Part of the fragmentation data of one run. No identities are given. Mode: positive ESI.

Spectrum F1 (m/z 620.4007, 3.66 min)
558.0149	37
541.0090	16
540.0060	100
477.9903	34
475.9943	22
455.9867	23
413.9777	15
393.9677	20
331.9519	14
227.1738	14

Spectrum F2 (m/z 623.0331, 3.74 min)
623.0320	91
558.0193	40
540.0062	100
477.9898	42
475.9927	23
455.9848	22
415.9734	13
413.9781	18
393.9696	26
331.9547	15

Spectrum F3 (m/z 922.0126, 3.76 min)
922.0035	100
860.2445	5
787.0905	5
740.3519	5
484.0353	5
316.1094	5
301.1430	5

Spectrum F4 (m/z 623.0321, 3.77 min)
623.0333	98
558.0180	35
541.0092	16
540.0044	100
477.9906	43
475.9892	19
455.9852	20
415.9748	15
413.9772	14
393.9711	23

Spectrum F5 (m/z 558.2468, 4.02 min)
558.2443	100
556.2254	2
556.1586	1
555.2454	2
523.1857	1
522.2252	4
520.2247	1
293.2274	2
201.1046	2
160.0615	1

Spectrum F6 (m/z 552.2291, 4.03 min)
552.2303	100
536.2766	7
534.2114	7
518.2457	8
500.2463	4
429.2602	4
412.2530	5
411.2441	11
279.1242	4
148.0051	14

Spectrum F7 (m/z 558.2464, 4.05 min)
558.2512	100
530.2371	3
522.1923	4
250.8950	3
229.1637	4
198.1005	3
184.0730	3
169.0467	3

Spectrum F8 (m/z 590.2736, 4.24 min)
590.2752	100
584.2144	5
552.2595	6
375.1128	4
335.2317	6
207.0029	4
151.0759	4
120.0811	5

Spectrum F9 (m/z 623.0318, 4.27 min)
623.0335	100
558.0181	34
541.0084	14
540.0063	93
477.9873	37
475.9911	21
455.9878	19
413.9783	15
393.9718	20
331.9539	14

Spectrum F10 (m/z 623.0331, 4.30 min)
623.0313	92
558.0171	34
541.0100	12
540.0054	100
477.9891	36
475.9950	24
455.9879	19
415.9735	15
413.9762	13
393.9686	23

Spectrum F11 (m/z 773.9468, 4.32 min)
516.2975	8
499.2944	9
498.2909	23
481.2791	14
480.2740	38
464.2667	8
463.2682	28
462.2654	100
338.2551	6
337.2540	19

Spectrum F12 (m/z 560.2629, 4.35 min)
560.2635	100
558.2431	2
557.2404	3
555.2541	1
554.2390	4
524.2488	2
337.2461	1
244.0303	1
208.0619	2
208.0123	1

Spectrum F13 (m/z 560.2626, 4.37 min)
560.2589	100
558.2480	4
555.2473	2
524.2396	3
338.2521	3
337.2470	9
319.2322	4
215.1811	3
209.1345	3
170.0514	9

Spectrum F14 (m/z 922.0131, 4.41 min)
922.0088	100
789.9796	10
596.2433	5
575.2725	19
574.2812	33
561.2585	10
560.2700	10
554.2401	6
476.2538	5
162.0179	7

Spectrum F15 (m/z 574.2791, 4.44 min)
574.2803	100
554.2476	4
522.2366	4
492.3329	4
462.2577	5
337.2390	5
319.2455	4
256.0303	4
217.1608	4
202.1042	4

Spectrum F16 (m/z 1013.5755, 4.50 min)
542.2598	17
521.2690	23
520.2738	68
499.2845	31
498.2851	100
481.2801	21
480.2761	89
480.2383	41
462.2614	26
355.2735	37

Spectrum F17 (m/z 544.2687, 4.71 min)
544.2665	100
542.2448	3
283.2409	3
254.1886	1
252.1933	1
250.0715	2
242.0064	1
156.0293	2
145.0502	1
142.9323	1

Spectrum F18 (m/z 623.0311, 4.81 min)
623.0325	98
558.0189	33
541.0059	12
540.0049	100
477.9897	47
475.9943	25
455.9862	20
415.9737	16
393.9701	22
331.9538	12

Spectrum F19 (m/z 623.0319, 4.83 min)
623.0331	91
558.0144	40
541.0077	14
540.0051	100
477.9905	47
475.9928	29
455.9847	22
415.9690	16
413.9769	18
393.9720	26

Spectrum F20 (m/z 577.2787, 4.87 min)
577.2830	100
574.2735	3
557.2617	3
556.2534	4
539.2360	7
538.2515	11
538.1949	4
475.3416	4
457.3282	4
142.9399	12

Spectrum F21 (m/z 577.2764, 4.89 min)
577.2767	100
575.2521	9
556.2502	4
538.2589	19
502.2352	7
475.3562	5
211.1398	4
175.0271	4
148.0067	7
142.9380	11

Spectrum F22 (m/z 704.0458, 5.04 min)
645.0121	3
644.0097	15
570.2740	3
508.2637	6
508.2126	5
185.0768	10
184.0743	100
183.9778	2
135.0063	3
125.0018	3

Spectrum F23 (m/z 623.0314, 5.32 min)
623.0321	77
558.0115	39
540.0042	100
477.9891	35
475.9966	26
455.9892	29
415.9730	14
413.9777	20
393.9709	25
331.9511	15

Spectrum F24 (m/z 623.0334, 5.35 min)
623.0312	94
558.0131	31
540.0063	100
477.9890	43
475.9941	24
455.9871	17
415.9698	12
413.9793	18
393.9724	26
331.9569	12

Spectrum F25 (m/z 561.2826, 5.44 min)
561.2827	83
559.2770	3
526.2787	3
441.3220	5
363.1726	3
355.2081	3
160.9526	3
144.9375	6
142.9384	100
133.1004	4

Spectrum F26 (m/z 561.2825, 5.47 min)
561.2786	53
441.3416	8
441.2354	3
299.0742	3
257.2180	3
253.1149	3
165.1705	3
160.9546	6
144.9367	4
142.9376	100

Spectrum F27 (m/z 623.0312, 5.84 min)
623.0328	98
558.0176	30
540.0069	100
477.9886	37
475.9933	25
455.9868	21
413.9781	16
393.9696	25
351.9562	12
331.9577	14

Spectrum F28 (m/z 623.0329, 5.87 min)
623.0325	89
558.0161	32
541.0095	14
540.0074	100
477.9880	41
475.9938	32
455.9892	21
415.9777	12
413.9761	18
393.9722	23

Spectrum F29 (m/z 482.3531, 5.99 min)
480.3534	3
464.3418	4
240.1073	5
226.9070	3
185.0831	11
184.0715	100
141.1649	4
125.0002	30
105.1092	5
104.1062	85

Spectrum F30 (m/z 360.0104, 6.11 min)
358.3641	100
341.3708	4
340.3582	30
314.3491	5
296.3389	6
287.1822	4
163.0777	4
107.9415	5
106.0879	11

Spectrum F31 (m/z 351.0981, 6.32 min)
265.2768	20
264.2686	70
256.2549	4
185.0745	11
184.0738	100
150.9930	5
139.0741	6
125.0025	18
107.0877	4
96.0828	5

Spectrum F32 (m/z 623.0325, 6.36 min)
623.0345	93
558.0174	33
541.0057	17
540.0068	100
477.9859	45
475.9948	30
455.9867	19
413.9765	15
393.9684	28
351.9640	13

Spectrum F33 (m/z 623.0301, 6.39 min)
623.0309	80
558.0134	29
541.0096	13
540.0042	100
477.9903	43
475.9914	18
455.9870	20
413.9736	18
393.9708	21
351.9608	11

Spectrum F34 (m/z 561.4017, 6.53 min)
561.3981	100
449.3065	4
308.9825	4
226.9523	5
214.1358	4
189.1141	4
184.1415	4
163.1482	4

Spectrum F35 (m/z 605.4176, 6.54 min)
605.4210	100
445.2419	5
341.2102	6
294.8900	7
274.9052	6
200.9611	7
200.9395	6
184.0759	33
184.0479	7

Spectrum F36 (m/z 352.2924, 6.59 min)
265.2755	11
264.2690	60
264.2271	7
256.2703	3
185.0739	10
184.0732	100
184.0183	3
183.9944	2
143.9941	2
124.9953	3

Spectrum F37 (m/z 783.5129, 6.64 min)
725.5607	16
725.4813	7
666.4860	17
604.8172	6
543.4976	11
542.4913	38
529.4935	7
186.0767	7
184.0734	100
134.9873	8

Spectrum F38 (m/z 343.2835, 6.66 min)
341.2622	36
327.0786	6
265.2701	20
265.2285	5
264.2694	51
264.1973	7
240.2297	5
184.0701	100
124.9985	11

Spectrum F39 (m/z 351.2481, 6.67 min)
271.9442	2
265.2758	12
264.2658	58
256.2636	4
186.0699	4
185.0775	3
184.0722	100
125.0008	16
123.1155	3
107.0839	2

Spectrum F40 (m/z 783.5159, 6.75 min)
726.5532	12
725.5694	13
667.4828	10
667.4398	12
666.4919	25
543.4892	11
542.4999	26
542.4606	11
184.0751	100
134.9877	9

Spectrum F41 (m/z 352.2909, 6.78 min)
266.2793	3
265.2699	11
264.2675	50
185.0795	5
184.0742	100
124.9976	8
124.9772	2
98.9831	2

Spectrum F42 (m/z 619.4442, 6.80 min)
619.4366	79
558.0146	33
540.0092	100
477.9879	50
475.9946	28
455.9875	25
415.9707	18
413.9785	15
393.9651	23
331.9493	18

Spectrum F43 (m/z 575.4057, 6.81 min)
575.4133	100
405.1716	2
304.9310	2
234.9567	2
184.0477	2

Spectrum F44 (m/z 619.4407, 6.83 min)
619.4372	71
558.0151	29
540.0049	100
477.9911	29
476.0020	15
455.9837	16
415.9785	13
413.9740	15
393.9695	22
331.9551	16

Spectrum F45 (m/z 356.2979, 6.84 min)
264.2792	72
184.0757	95
140.0723	75
133.0627	77
119.0378	100

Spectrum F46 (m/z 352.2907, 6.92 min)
265.2729	14
265.2258	3
264.2674	67
256.2631	5
186.0839	3
185.0726	2
184.0739	100
143.0108	2
142.1628	2
124.9978	7

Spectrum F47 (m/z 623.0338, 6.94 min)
623.0370	90
558.0118	33
540.0087	100
477.9944	38
475.9940	23
455.9888	23
415.9716	16
413.9748	14
393.9706	31
331.9572	16

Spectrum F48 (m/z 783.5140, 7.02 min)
726.5658	8
725.5630	12
667.4498	5
666.4875	15
543.4863	9
542.4874	25
200.9460	4
185.0764	4
184.0739	100
158.9686	7

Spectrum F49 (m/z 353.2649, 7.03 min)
266.2855	2
265.2660	10
264.2707	55
256.2604	4
186.0776	2
185.0773	8
184.0732	100
184.0198	2
125.0000	13
104.1107	2

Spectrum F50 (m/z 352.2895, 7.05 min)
265.2696	8
264.2682	65
264.1885	2
256.2569	3
236.2506	2
185.0799	7
184.0731	100
125.0012	12
119.0908	2
109.1033	2

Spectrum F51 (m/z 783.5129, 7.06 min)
726.5718	8
725.5526	14
666.4789	13
666.4227	5
543.4961	7
542.4875	16
185.0732	6
184.0744	100
146.9863	5
125.0068	6

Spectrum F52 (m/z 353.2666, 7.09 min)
265.2678	11
264.2676	53
257.2666	2
256.2651	2
185.0717	6
184.0738	100
166.1592	1
125.0011	16
98.9800	2
96.0822	2

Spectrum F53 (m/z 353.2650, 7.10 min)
353.2650	3
266.2655	4
265.2739	11
265.2414	2
264.2691	57
256.2710	4
185.0793	4
184.0742	100
124.9974	9
109.1050	2

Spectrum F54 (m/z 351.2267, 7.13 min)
266.2609	2
265.2678	12
264.2674	46
264.2129	3
257.2676	2
256.2690	4
208.2004	2
185.0753	4
184.0740	100
125.0010	16

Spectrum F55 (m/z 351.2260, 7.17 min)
349.2021	5
265.2755	3
264.2685	52
264.2173	5
264.1917	2
185.0683	10
184.0750	100
184.0140	4
135.0996	3
125.0023	13

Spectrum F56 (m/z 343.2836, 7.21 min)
265.2710	10
264.2666	63
264.2277	7
245.0320	4
184.0711	100
181.1610	4
125.0035	11

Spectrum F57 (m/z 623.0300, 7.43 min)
623.0356	83
558.0226	34
540.0085	100
477.9886	38
475.9933	28
455.9858	25
415.9671	20
413.9810	20
393.9656	23
351.9588	18

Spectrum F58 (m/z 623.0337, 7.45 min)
623.0305	66
558.0117	34
540.0001	100
477.9876	38
475.9940	22
455.9881	27
413.9739	17
393.9687	21
331.9468	13
289.9381	14

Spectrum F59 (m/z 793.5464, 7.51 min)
726.5684	13
725.5496	23
666.4791	37
543.4913	21
542.4940	25
200.9564	9
185.0778	12
184.0735	100
184.0335	12
146.9848	11

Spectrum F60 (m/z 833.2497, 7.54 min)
776.5895	10
437.2154	6
356.0732	10
355.0628	17
299.0536	11
239.0955	11
226.9534	9
185.0820	6
184.0734	100
167.0543	8

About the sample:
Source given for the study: animalia
Acquired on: maXis
Preparation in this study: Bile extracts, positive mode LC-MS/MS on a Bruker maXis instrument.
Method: positive mode LC-MS/MS, maXis
Material: bile
Study: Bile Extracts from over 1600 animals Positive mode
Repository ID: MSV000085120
